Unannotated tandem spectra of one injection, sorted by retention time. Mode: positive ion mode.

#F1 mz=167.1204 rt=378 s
89.034 -> 19
91.049 -> 20
93.030 -> 22
94.058 -> 13
95.057 -> 15
96.035 -> 17
104.050 -> 16
105.044 -> 16
106.064 -> 31
107.055 -> 16
108.081 -> 20
109.057 -> 15
109.987 -> 5
113.069 -> 15
115.054 -> 40
118.027 -> 17
121.091 -> 19
123.091 -> 79
126.053 -> 33
139.120 -> 17
149.104 -> 100
150.061 -> 22

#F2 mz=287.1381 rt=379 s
95.033 -> 11
103.047 -> 12
107.056 -> 17
108.048 -> 12
115.050 -> 22
116.049 -> 7
118.058 -> 8
120.063 -> 7
130.063 -> 28
134.070 -> 11
149.091 -> 8
158.050 -> 7
193.077 -> 6
251.119 -> 10
259.161 -> 7
267.058 -> 14
268.086 -> 21
269.120 -> 96
270.138 -> 19
271.129 -> 13
272.101 -> 7
285.089 -> 100

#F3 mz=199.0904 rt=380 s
101.038 -> 8
102.043 -> 5
103.051 -> 16
114.044 -> 7
115.051 -> 6
117.057 -> 9
126.047 -> 35
127.053 -> 100
128.050 -> 80
129.046 -> 30
130.060 -> 11
140.048 -> 6
141.054 -> 5
145.064 -> 12
146.063 -> 21
153.056 -> 29
154.066 -> 62
155.063 -> 75
156.067 -> 10
179.061 -> 7
181.079 -> 39
182.085 -> 8

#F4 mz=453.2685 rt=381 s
86.066 -> 6
94.060 -> 7
96.039 -> 7
97.056 -> 7
111.091 -> 37
113.070 -> 10
114.079 -> 100
115.092 -> 11
124.110 -> 97
125.075 -> 14
126.125 -> 26
127.131 -> 5
136.111 -> 36
143.080 -> 9
153.138 -> 57
154.139 -> 5
163.127 -> 6
170.065 -> 6
181.130 -> 14
227.143 -> 62
228.143 -> 19
451.203 -> 6

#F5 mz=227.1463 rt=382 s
86.057 -> 30
87.060 -> 11
93.048 -> 5
96.040 -> 17
97.072 -> 5
98.046 -> 16
103.045 -> 12
105.043 -> 7
106.062 -> 13
107.064 -> 11
108.072 -> 7
113.067 -> 17
114.059 -> 100
115.060 -> 14
121.066 -> 10
124.114 -> 32
125.069 -> 8
126.070 -> 8
126.125 -> 6
136.117 -> 25
153.137 -> 57
181.146 -> 8

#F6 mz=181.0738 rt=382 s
91.049 -> 11
92.054 -> 4
93.067 -> 8
94.058 -> 24
95.066 -> 4
102.044 -> 9
103.053 -> 34
104.050 -> 4
107.006 -> 2
111.090 -> 2
115.054 -> 2
117.048 -> 4
119.051 -> 2
121.063 -> 100
122.069 -> 15
124.047 -> 2
126.041 -> 2
127.062 -> 2
128.055 -> 2
135.101 -> 2
140.081 -> 2
154.060 -> 2

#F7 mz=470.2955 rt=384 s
86.089 -> 3
96.040 -> 4
97.055 -> 2
103.050 -> 3
109.080 -> 2
111.091 -> 4
114.085 -> 10
124.110 -> 10
125.076 -> 2
126.123 -> 6
130.065 -> 100
131.063 -> 9
133.919 -> 4
136.107 -> 2
142.066 -> 2
153.139 -> 12
181.079 -> 4
227.141 -> 15
228.141 -> 3
244.112 -> 4
338.142 -> 2
468.222 -> 4

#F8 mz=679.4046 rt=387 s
86.064 -> 31
269.096 -> 22
289.067 -> 26
290.104 -> 21
299.093 -> 37
302.103 -> 35
311.064 -> 22
318.072 -> 22
342.055 -> 21
343.150 -> 23
354.112 -> 22
358.240 -> 24
422.114 -> 22
451.128 -> 49
453.120 -> 52
453.261 -> 100
454.127 -> 30
454.296 -> 35
455.148 -> 41
456.085 -> 38
490.054 -> 29
545.174 -> 22

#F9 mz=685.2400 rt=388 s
281.058 -> 9
293.017 -> 7
299.068 -> 11
345.066 -> 8
372.065 -> 10
379.116 -> 8
441.132 -> 9
457.124 -> 8
458.106 -> 12
459.116 -> 23
460.112 -> 32
461.136 -> 14
462.133 -> 15
477.122 -> 21
478.121 -> 11
500.127 -> 10
504.157 -> 8
505.202 -> 16
506.177 -> 100
506.362 -> 10
507.188 -> 36
525.185 -> 8

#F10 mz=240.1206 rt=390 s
103.056 -> 7
108.041 -> 7
109.007 -> 4
115.052 -> 35
116.049 -> 5
126.045 -> 4
127.051 -> 36
128.049 -> 21
129.053 -> 6
130.065 -> 9
140.045 -> 5
141.061 -> 9
146.057 -> 5
153.064 -> 6
154.066 -> 100
155.064 -> 41
156.069 -> 5
168.071 -> 6
169.074 -> 13
181.079 -> 30
182.078 -> 11
198.100 -> 4

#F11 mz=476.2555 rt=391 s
91.048 -> 38
92.053 -> 22
103.050 -> 28
105.030 -> 20
107.052 -> 17
121.089 -> 16
124.054 -> 29
124.106 -> 21
130.057 -> 31
131.074 -> 17
249.119 -> 100
283.105 -> 20
290.146 -> 71
294.126 -> 15
305.129 -> 17
308.120 -> 17
323.109 -> 21
346.126 -> 17
458.175 -> 27
459.186 -> 27
460.136 -> 14
474.182 -> 45

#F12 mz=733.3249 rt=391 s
267.119 -> 7
278.102 -> 9
281.059 -> 10
285.131 -> 7
299.066 -> 19
321.074 -> 8
322.093 -> 17
341.079 -> 8
354.096 -> 9
363.086 -> 8
393.091 -> 8
401.156 -> 7
499.157 -> 8
504.138 -> 9
505.175 -> 11
506.178 -> 100
507.182 -> 81
508.180 -> 18
510.211 -> 8
524.182 -> 26
525.192 -> 15
548.220 -> 15

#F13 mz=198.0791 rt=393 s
103.051 -> 28
104.048 -> 17
105.057 -> 10
109.049 -> 28
110.060 -> 11
115.051 -> 13
117.059 -> 22
119.049 -> 11
121.076 -> 10
126.047 -> 38
127.052 -> 100
128.048 -> 92
129.041 -> 29
134.058 -> 17
137.105 -> 11
138.053 -> 30
140.050 -> 9
146.061 -> 16
153.059 -> 29
154.063 -> 74
155.060 -> 77
181.077 -> 43

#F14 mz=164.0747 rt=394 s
70.993 -> 7
92.048 -> 20
93.058 -> 16
95.035 -> 40
96.043 -> 14
97.064 -> 11
104.058 -> 12
104.956 -> 3
105.065 -> 69
106.063 -> 13
107.006 -> 5
108.073 -> 20
109.045 -> 10
110.086 -> 8
117.065 -> 11
118.060 -> 11
119.096 -> 8
120.040 -> 100
121.049 -> 8
122.083 -> 6
123.113 -> 9
135.038 -> 12

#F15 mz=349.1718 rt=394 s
94.027 -> 12
105.071 -> 11
111.103 -> 11
120.080 -> 11
122.063 -> 12
146.085 -> 19
151.101 -> 15
169.078 -> 15
261.081 -> 11
270.115 -> 17
284.093 -> 14
285.116 -> 12
286.116 -> 11
287.093 -> 24
302.111 -> 18
313.123 -> 15
315.135 -> 19
318.033 -> 11
330.134 -> 17
331.174 -> 14
347.156 -> 43
349.167 -> 100

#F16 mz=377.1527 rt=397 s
94.054 -> 2
109.095 -> 2
110.062 -> 2
130.062 -> 7
145.063 -> 2
146.091 -> 3
169.083 -> 2
172.089 -> 4
240.188 -> 2
267.100 -> 2
280.106 -> 2
283.115 -> 6
285.112 -> 4
303.079 -> 3
313.112 -> 3
315.149 -> 3
357.094 -> 2
357.191 -> 4
359.150 -> 6
360.201 -> 2
375.126 -> 7
377.155 -> 100

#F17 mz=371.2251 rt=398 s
114.050 -> 24
118.079 -> 26
121.069 -> 28
136.049 -> 24
157.049 -> 24
160.097 -> 29
161.056 -> 28
255.223 -> 25
282.038 -> 26
293.121 -> 25
306.100 -> 28
320.108 -> 28
321.158 -> 24
323.090 -> 28
324.116 -> 44
327.137 -> 27
342.142 -> 26
352.198 -> 50
353.125 -> 81
354.102 -> 39
357.156 -> 44
369.177 -> 100

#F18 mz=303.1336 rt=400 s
94.057 -> 3
106.068 -> 4
107.057 -> 9
115.058 -> 4
123.077 -> 3
130.055 -> 3
133.058 -> 3
134.060 -> 19
135.064 -> 3
136.066 -> 5
152.083 -> 3
159.062 -> 3
167.061 -> 5
169.073 -> 3
265.093 -> 11
266.108 -> 3
267.107 -> 3
283.105 -> 100
284.114 -> 43
285.127 -> 8
301.126 -> 9
303.132 -> 22

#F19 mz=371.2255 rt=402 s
110.073 -> 21
115.049 -> 25
116.044 -> 21
123.078 -> 23
131.044 -> 22
133.064 -> 23
142.072 -> 23
146.055 -> 23
161.104 -> 21
165.100 -> 25
261.092 -> 24
277.123 -> 22
280.112 -> 27
295.113 -> 25
313.143 -> 33
325.135 -> 36
327.197 -> 33
335.126 -> 26
351.156 -> 25
354.124 -> 46
356.106 -> 83
369.132 -> 100

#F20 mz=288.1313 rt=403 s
103.050 -> 36
105.066 -> 11
106.064 -> 7
107.072 -> 8
108.044 -> 3
109.089 -> 7
115.050 -> 11
122.063 -> 4
123.079 -> 4
129.069 -> 4
130.062 -> 100
132.065 -> 4
135.073 -> 4
154.064 -> 3
257.116 -> 5
258.082 -> 4
269.106 -> 10
270.100 -> 9
272.103 -> 3
273.170 -> 4
274.875 -> 4
286.118 -> 9

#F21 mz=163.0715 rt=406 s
91.056 -> 17
97.022 -> 21
104.044 -> 19
105.067 -> 100
120.074 -> 23
122.076 -> 22
125.086 -> 8
136.091 -> 14
138.876 -> 4
144.065 -> 17
145.069 -> 9

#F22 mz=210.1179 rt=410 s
89.036 -> 3
91.051 -> 100
92.055 -> 10
95.047 -> 19
96.054 -> 3
103.051 -> 6
105.060 -> 3
107.047 -> 28
108.053 -> 15
109.061 -> 4
115.054 -> 8
117.057 -> 3
118.063 -> 5
119.049 -> 70
120.052 -> 8
121.068 -> 3
136.053 -> 8
137.053 -> 4
140.058 -> 4
151.076 -> 86
152.083 -> 10
168.103 -> 4

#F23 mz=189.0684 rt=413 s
88.010 -> 7
89.031 -> 85
90.041 -> 24
91.051 -> 17
92.053 -> 9
104.057 -> 14
105.046 -> 11
107.046 -> 9
111.036 -> 10
115.049 -> 11
116.051 -> 100
117.055 -> 43
118.071 -> 9
119.065 -> 18
128.046 -> 55
129.057 -> 9
133.062 -> 10
144.039 -> 10
145.062 -> 11
146.072 -> 13
156.081 -> 9
172.042 -> 25

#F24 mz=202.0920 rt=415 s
91.050 -> 20
100.068 -> 5
102.043 -> 14
103.041 -> 5
104.050 -> 15
105.055 -> 6
107.044 -> 5
109.116 -> 4
115.052 -> 100
116.054 -> 20
117.055 -> 26
118.063 -> 5
128.051 -> 11
130.064 -> 59
131.066 -> 10
132.083 -> 5
142.071 -> 8
143.072 -> 30
157.062 -> 5
158.051 -> 5
160.073 -> 9
202.090 -> 8

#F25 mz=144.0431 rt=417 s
88.872 -> 11
93.065 -> 25
97.998 -> 78
98.075 -> 8
99.015 -> 21
99.893 -> 9
112.019 -> 54
113.023 -> 16
114.058 -> 25
117.055 -> 26
124.025 -> 20
126.034 -> 100

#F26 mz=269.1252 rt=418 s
91.059 -> 5
96.052 -> 5
97.010 -> 5
99.052 -> 5
103.058 -> 8
105.054 -> 6
106.070 -> 6
108.084 -> 8
109.083 -> 6
111.087 -> 7
115.050 -> 19
116.053 -> 7
120.063 -> 6
123.063 -> 5
125.104 -> 6
136.070 -> 6
153.071 -> 5
169.093 -> 9
254.118 -> 6
254.971 -> 5
267.115 -> 38
269.126 -> 100

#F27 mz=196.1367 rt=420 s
93.057 -> 12
94.061 -> 61
95.064 -> 4
100.077 -> 3
105.069 -> 2
106.059 -> 2
106.987 -> 3
107.079 -> 2
108.038 -> 5
109.052 -> 5
118.085 -> 2
121.051 -> 8
122.059 -> 100
123.063 -> 5
130.064 -> 3
133.045 -> 2
135.063 -> 2
136.116 -> 2
143.068 -> 2
148.056 -> 6
178.119 -> 2
194.103 -> 2

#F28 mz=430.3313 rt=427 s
95.084 -> 2
98.093 -> 5
110.059 -> 2
133.081 -> 3
257.079 -> 2
265.151 -> 3
284.122 -> 2
303.129 -> 2
327.206 -> 2
328.202 -> 2
350.068 -> 2
351.082 -> 2
368.166 -> 2
369.165 -> 1
371.217 -> 2
398.302 -> 3
411.159 -> 2
413.133 -> 1
415.250 -> 37
416.256 -> 2
428.216 -> 4
430.330 -> 100

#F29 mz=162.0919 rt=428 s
91.051 -> 22
95.034 -> 100
96.042 -> 13
100.019 -> 5
103.051 -> 5
104.050 -> 5
105.068 -> 42
107.036 -> 6
108.045 -> 43
109.046 -> 5
112.036 -> 6
115.046 -> 4
116.044 -> 6
117.058 -> 32
118.065 -> 28
120.043 -> 71
121.048 -> 27
122.058 -> 23
132.044 -> 5
134.057 -> 10
136.075 -> 20
146.069 -> 5

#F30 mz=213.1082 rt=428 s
89.033 -> 1
113.037 -> 3
114.038 -> 2
115.053 -> 100
116.056 -> 13
117.055 -> 1
128.049 -> 1
140.049 -> 17
141.056 -> 4
142.063 -> 2
154.065 -> 1
167.071 -> 3
168.078 -> 2
169.073 -> 1
195.094 -> 5

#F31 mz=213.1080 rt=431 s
89.034 -> 1
113.037 -> 3
114.040 -> 1
115.053 -> 100
116.056 -> 13
140.049 -> 21
141.058 -> 5
142.064 -> 2
154.068 -> 1
166.061 -> 1
167.070 -> 6
168.070 -> 1
169.077 -> 2
195.097 -> 5

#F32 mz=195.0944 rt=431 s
89.033 -> 7
91.050 -> 6
93.051 -> 8
94.064 -> 9
104.050 -> 5
112.073 -> 6
113.034 -> 4
114.027 -> 15
115.054 -> 100
116.051 -> 23
117.052 -> 22
121.059 -> 6
122.062 -> 7
125.104 -> 5
127.046 -> 4
128.057 -> 7
129.059 -> 6
131.068 -> 4
139.047 -> 5
140.051 -> 13
141.057 -> 6
195.095 -> 8

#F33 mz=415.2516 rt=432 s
108.098 -> 25
120.075 -> 23
130.067 -> 28
134.075 -> 24
137.066 -> 37
158.047 -> 21
248.084 -> 27
258.129 -> 26
267.251 -> 24
269.185 -> 21
270.088 -> 21
277.087 -> 23
278.082 -> 22
282.105 -> 100
284.087 -> 23
285.175 -> 24
312.039 -> 22
362.052 -> 22
384.162 -> 32
397.149 -> 31
399.138 -> 38
413.229 -> 24

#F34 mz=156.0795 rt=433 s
102.042 -> 77
109.071 -> 48
115.053 -> 34
120.040 -> 32
127.060 -> 23
128.082 -> 44
129.044 -> 34
131.098 -> 26
156.081 -> 100

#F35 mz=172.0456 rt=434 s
97.006 -> 11
98.005 -> 6
99.003 -> 6
101.027 -> 7
102.035 -> 9
103.073 -> 2
111.907 -> 2
112.022 -> 45
113.029 -> 65
114.031 -> 4
115.051 -> 7
116.052 -> 9
117.998 -> 7
120.043 -> 7
126.035 -> 100
128.020 -> 6
144.049 -> 5
146.056 -> 7
159.883 -> 5

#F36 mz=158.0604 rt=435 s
65.943 -> 37
93.981 -> 6
103.056 -> 45
115.050 -> 49
117.048 -> 48
128.059 -> 81
130.062 -> 100
136.862 -> 9
139.993 -> 31

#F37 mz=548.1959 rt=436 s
124.087 -> 36
261.117 -> 50
262.118 -> 40
268.082 -> 44
283.082 -> 34
284.129 -> 51
286.099 -> 46
288.103 -> 46
290.120 -> 44
291.118 -> 34
291.235 -> 100
304.082 -> 51
310.045 -> 34
317.062 -> 39
333.064 -> 34
355.160 -> 46
396.107 -> 37
427.169 -> 37
506.239 -> 41
513.246 -> 55
530.261 -> 57
546.203 -> 56

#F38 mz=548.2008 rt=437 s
105.031 -> 18
108.060 -> 19
259.110 -> 17
261.121 -> 100
268.122 -> 16
280.111 -> 16
283.103 -> 24
285.082 -> 21
290.101 -> 27
291.070 -> 23
291.245 -> 18
300.131 -> 15
323.096 -> 24
331.097 -> 16
333.053 -> 22
385.207 -> 17
415.277 -> 17
503.722 -> 19
506.229 -> 38
516.163 -> 18
531.096 -> 17
546.098 -> 22

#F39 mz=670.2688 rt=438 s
120.081 -> 33
261.116 -> 97
280.109 -> 40
282.094 -> 54
284.127 -> 30
291.100 -> 29
301.102 -> 31
303.069 -> 30
317.086 -> 80
335.086 -> 40
340.105 -> 64
343.036 -> 34
366.151 -> 29
393.131 -> 38
407.126 -> 30
408.111 -> 39
410.133 -> 100
411.152 -> 37
412.169 -> 67
413.656 -> 37
420.136 -> 48
581.202 -> 40

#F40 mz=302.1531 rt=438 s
91.051 -> 4
92.044 -> 2
102.047 -> 3
103.052 -> 19
104.078 -> 3
107.074 -> 2
110.059 -> 3
114.053 -> 8
120.079 -> 25
121.071 -> 2
125.067 -> 8
130.063 -> 5
131.060 -> 2
132.048 -> 3
167.077 -> 3
261.124 -> 35
262.131 -> 4
282.128 -> 6
283.106 -> 100
284.119 -> 12
285.127 -> 7
300.156 -> 4

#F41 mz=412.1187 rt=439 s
106.056 -> 20
110.032 -> 12
122.097 -> 12
143.083 -> 15
166.132 -> 12
262.081 -> 14
271.072 -> 14
279.096 -> 14
280.084 -> 100
282.081 -> 14
283.129 -> 13
296.159 -> 18
308.036 -> 12
315.036 -> 12
317.085 -> 34
321.246 -> 13
350.146 -> 16
355.120 -> 16
356.150 -> 13
375.142 -> 22
392.175 -> 12
410.188 -> 74

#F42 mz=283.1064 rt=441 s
93.063 -> 5
107.042 -> 9
108.048 -> 6
109.016 -> 5
114.049 -> 6
115.056 -> 10
125.021 -> 4
130.058 -> 5
137.022 -> 5
166.061 -> 5
169.068 -> 5
199.097 -> 5
253.098 -> 10
262.100 -> 8
263.094 -> 100
264.090 -> 52
265.099 -> 25
266.013 -> 4
267.115 -> 51
268.066 -> 4
281.124 -> 7
283.108 -> 90

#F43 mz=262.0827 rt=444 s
91.048 -> 6
96.041 -> 3
103.052 -> 62
104.055 -> 10
107.047 -> 2
113.034 -> 2
114.052 -> 20
115.051 -> 11
116.056 -> 3
117.062 -> 7
118.064 -> 5
120.079 -> 100
121.086 -> 7
126.038 -> 2
128.060 -> 6
129.064 -> 3
130.061 -> 6
131.064 -> 5
132.084 -> 3
143.073 -> 2
155.069 -> 2
158.094 -> 6

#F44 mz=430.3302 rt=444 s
97.063 -> 1
98.092 -> 8
99.101 -> 2
104.102 -> 4
160.097 -> 1
255.099 -> 1
274.090 -> 2
279.134 -> 2
283.118 -> 2
294.084 -> 1
296.109 -> 3
297.142 -> 2
374.072 -> 1
396.192 -> 1
398.314 -> 2
412.312 -> 3
413.186 -> 2
414.136 -> 2
418.170 -> 2
428.194 -> 8
428.312 -> 10
430.331 -> 100

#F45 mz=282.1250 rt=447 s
91.060 -> 13
103.043 -> 14
104.054 -> 27
105.066 -> 12
106.070 -> 13
117.058 -> 11
119.049 -> 18
121.078 -> 19
122.054 -> 10
126.024 -> 13
130.073 -> 12
137.061 -> 10
239.062 -> 12
255.115 -> 14
262.090 -> 100
263.108 -> 32
264.081 -> 22
265.104 -> 22
266.131 -> 17
267.106 -> 31
270.121 -> 11
280.112 -> 24

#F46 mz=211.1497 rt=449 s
94.056 -> 8
96.079 -> 6
97.062 -> 13
98.054 -> 57
99.064 -> 6
108.077 -> 16
109.072 -> 8
110.064 -> 13
112.025 -> 13
113.065 -> 7
114.090 -> 100
115.053 -> 29
125.071 -> 20
127.089 -> 7
137.066 -> 10
138.127 -> 43
139.130 -> 6
141.066 -> 10
153.070 -> 11
154.077 -> 17
155.152 -> 16
183.149 -> 13

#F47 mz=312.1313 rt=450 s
91.052 -> 11
98.054 -> 10
105.072 -> 9
107.057 -> 8
109.074 -> 8
110.038 -> 10
116.049 -> 14
117.071 -> 8
122.090 -> 9
130.073 -> 11
139.088 -> 9
150.078 -> 9
158.058 -> 10
263.128 -> 16
267.174 -> 12
283.112 -> 43
293.123 -> 8
295.162 -> 100
296.174 -> 18
297.083 -> 8
310.138 -> 30
312.135 -> 55

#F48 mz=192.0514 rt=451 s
89.029 -> 34
90.028 -> 32
92.047 -> 42
95.055 -> 34
104.055 -> 65
105.072 -> 41
106.060 -> 39
107.060 -> 100
116.044 -> 89
117.071 -> 51
120.084 -> 39
121.068 -> 54
122.062 -> 38
123.091 -> 30
131.061 -> 24
132.091 -> 34
133.106 -> 43
134.082 -> 34
144.104 -> 27
146.060 -> 73
149.103 -> 68
151.034 -> 42

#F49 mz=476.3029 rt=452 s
98.056 -> 6
103.054 -> 8
133.095 -> 21
146.061 -> 9
275.093 -> 7
283.153 -> 7
284.124 -> 8
300.124 -> 12
312.089 -> 6
347.157 -> 6
350.126 -> 7
353.219 -> 8
371.224 -> 14
382.166 -> 6
385.122 -> 6
416.255 -> 12
432.186 -> 7
444.188 -> 7
459.286 -> 100
460.288 -> 19
474.151 -> 10
474.264 -> 7

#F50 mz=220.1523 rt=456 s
92.047 -> 1
94.060 -> 3
96.068 -> 3
98.056 -> 11
103.061 -> 2
104.049 -> 2
105.053 -> 3
107.062 -> 36
108.072 -> 3
109.074 -> 2
115.049 -> 3
116.049 -> 4
117.056 -> 2
120.071 -> 7
125.072 -> 3
130.059 -> 3
131.068 -> 2
133.073 -> 3
135.091 -> 100
136.096 -> 7
139.052 -> 2
148.048 -> 1

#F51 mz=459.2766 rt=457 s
103.054 -> 22
104.026 -> 24
110.058 -> 52
120.060 -> 24
133.083 -> 27
167.109 -> 24
261.104 -> 26
275.140 -> 23
279.107 -> 34
290.117 -> 23
292.051 -> 28
306.055 -> 23
307.198 -> 23
328.122 -> 24
332.101 -> 25
341.135 -> 29
357.097 -> 38
378.023 -> 31
425.202 -> 37
441.101 -> 25
443.146 -> 26
457.223 -> 100

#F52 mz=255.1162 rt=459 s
94.064 -> 4
102.056 -> 3
103.049 -> 7
109.090 -> 3
115.054 -> 33
116.064 -> 7
128.049 -> 4
130.061 -> 5
131.068 -> 4
132.075 -> 3
142.063 -> 3
146.061 -> 5
154.067 -> 25
155.067 -> 8
168.073 -> 3
169.078 -> 6
173.081 -> 3
181.078 -> 3
182.081 -> 19
237.097 -> 9
253.125 -> 3
255.113 -> 100

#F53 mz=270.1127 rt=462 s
91.045 -> 5
94.062 -> 21
95.062 -> 7
103.054 -> 8
108.087 -> 3
110.061 -> 4
112.075 -> 2
113.062 -> 3
115.049 -> 13
117.070 -> 3
118.064 -> 4
123.062 -> 9
130.062 -> 40
131.065 -> 6
136.055 -> 3
137.076 -> 3
235.067 -> 2
252.108 -> 9
253.099 -> 6
254.102 -> 5
268.107 -> 11
270.114 -> 100

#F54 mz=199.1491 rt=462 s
86.089 -> 15
91.053 -> 10
95.053 -> 16
98.055 -> 17
100.073 -> 100
107.055 -> 15
108.065 -> 11
108.983 -> 7
109.045 -> 13
109.090 -> 14
113.027 -> 16
117.060 -> 12
120.054 -> 35
124.065 -> 13
126.060 -> 18
126.123 -> 77
130.058 -> 16
139.058 -> 14
140.046 -> 15
144.071 -> 12
154.059 -> 16
154.111 -> 12

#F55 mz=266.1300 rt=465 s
98.051 -> 7
102.044 -> 2
103.045 -> 5
105.046 -> 3
115.051 -> 3
116.059 -> 4
117.056 -> 7
122.057 -> 3
123.080 -> 7
126.046 -> 2
127.050 -> 4
128.044 -> 5
130.067 -> 9
133.053 -> 2
135.043 -> 2
146.053 -> 3
154.065 -> 15
155.061 -> 9
181.077 -> 6
247.099 -> 2
264.113 -> 3
266.127 -> 100

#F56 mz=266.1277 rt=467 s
94.016 -> 4
98.054 -> 22
103.050 -> 5
104.055 -> 5
106.068 -> 4
108.085 -> 3
115.057 -> 6
117.055 -> 8
123.076 -> 16
124.072 -> 5
127.055 -> 8
128.060 -> 7
130.069 -> 9
132.066 -> 4
142.058 -> 3
145.056 -> 3
152.066 -> 6
154.063 -> 25
155.065 -> 6
252.088 -> 5
264.119 -> 4
266.128 -> 100

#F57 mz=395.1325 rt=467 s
110.053 -> 25
120.056 -> 28
124.111 -> 22
263.060 -> 22
267.070 -> 34
291.146 -> 26
307.134 -> 24
322.051 -> 24
329.079 -> 85
330.094 -> 24
331.074 -> 23
335.116 -> 28
340.121 -> 100
341.133 -> 43
351.096 -> 22
368.131 -> 42
375.178 -> 26
376.121 -> 28
377.147 -> 26
377.311 -> 23
378.139 -> 31
393.198 -> 42

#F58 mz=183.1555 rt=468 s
96.039 -> 17
105.026 -> 59
106.047 -> 15
108.074 -> 20
109.104 -> 8
110.047 -> 22
113.039 -> 56
115.051 -> 100
116.048 -> 54
117.052 -> 24
120.057 -> 32
126.036 -> 25
128.052 -> 35
130.058 -> 20
132.048 -> 18
134.047 -> 20
136.108 -> 22
137.074 -> 26
140.029 -> 20
141.057 -> 17
164.016 -> 22
166.058 -> 22

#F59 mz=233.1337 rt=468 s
89.032 -> 36
91.050 -> 100
94.062 -> 34
104.048 -> 54
105.060 -> 39
106.091 -> 33
107.061 -> 36
108.015 -> 33
108.087 -> 35
109.095 -> 36
111.084 -> 33
119.062 -> 39
120.043 -> 75
128.049 -> 50
130.071 -> 42
131.079 -> 47
133.049 -> 39
134.082 -> 65
143.085 -> 51
144.080 -> 44
145.079 -> 39
157.065 -> 36

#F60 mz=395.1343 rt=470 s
147.089 -> 11
267.064 -> 13
287.085 -> 9
291.134 -> 7
311.087 -> 10
319.107 -> 7
329.080 -> 30
330.084 -> 7
335.126 -> 22
336.150 -> 8
340.129 -> 100
341.122 -> 13
348.157 -> 10
352.116 -> 15
354.094 -> 7
368.116 -> 10
370.108 -> 8
376.196 -> 8
377.149 -> 10
378.136 -> 19
393.074 -> 11
393.233 -> 20

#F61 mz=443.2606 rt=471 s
91.045 -> 57
108.043 -> 43
114.089 -> 66
117.067 -> 42
118.060 -> 62
142.083 -> 42
233.119 -> 96
234.127 -> 48
262.074 -> 43
268.114 -> 57
274.151 -> 86
305.121 -> 58
311.057 -> 50
351.083 -> 45
352.127 -> 77
366.164 -> 47
381.144 -> 58
389.131 -> 65
391.140 -> 44
424.153 -> 83
427.185 -> 69
441.182 -> 100

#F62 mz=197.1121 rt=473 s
94.027 -> 11
97.020 -> 6
98.074 -> 7
102.049 -> 8
108.046 -> 7
109.047 -> 18
113.047 -> 7
114.046 -> 18
115.056 -> 100
117.054 -> 8
124.076 -> 17
128.048 -> 17
129.056 -> 40
130.076 -> 13
132.059 -> 8
140.053 -> 11
154.063 -> 55
155.064 -> 8
156.065 -> 9
179.069 -> 6
181.075 -> 13
182.073 -> 11

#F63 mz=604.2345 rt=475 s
123.073 -> 11
268.097 -> 12
282.124 -> 12
286.093 -> 11
297.176 -> 15
300.131 -> 41
301.125 -> 22
302.139 -> 27
303.108 -> 14
304.107 -> 13
315.107 -> 11
322.114 -> 37
340.131 -> 66
390.115 -> 11
394.294 -> 12
395.130 -> 100
396.125 -> 12
568.224 -> 24
569.230 -> 16
586.231 -> 53
587.220 -> 19
602.254 -> 13

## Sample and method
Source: Bacillus subtilis
Acquired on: micrOTOF-Q II
Preparation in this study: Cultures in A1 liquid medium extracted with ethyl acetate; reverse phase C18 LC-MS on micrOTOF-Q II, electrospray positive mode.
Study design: Marine bacteria isolates were grown in A1 liquid medium and extracted with ethyl acetate for molecular networking. Isolates are annotated with insecticidal and cytotoxic activity and origin.
Method: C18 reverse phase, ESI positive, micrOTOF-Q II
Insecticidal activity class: A
Extract: ethyl acetate
Material: bacterial culture extract
Medium: A1 liquid medium
Project: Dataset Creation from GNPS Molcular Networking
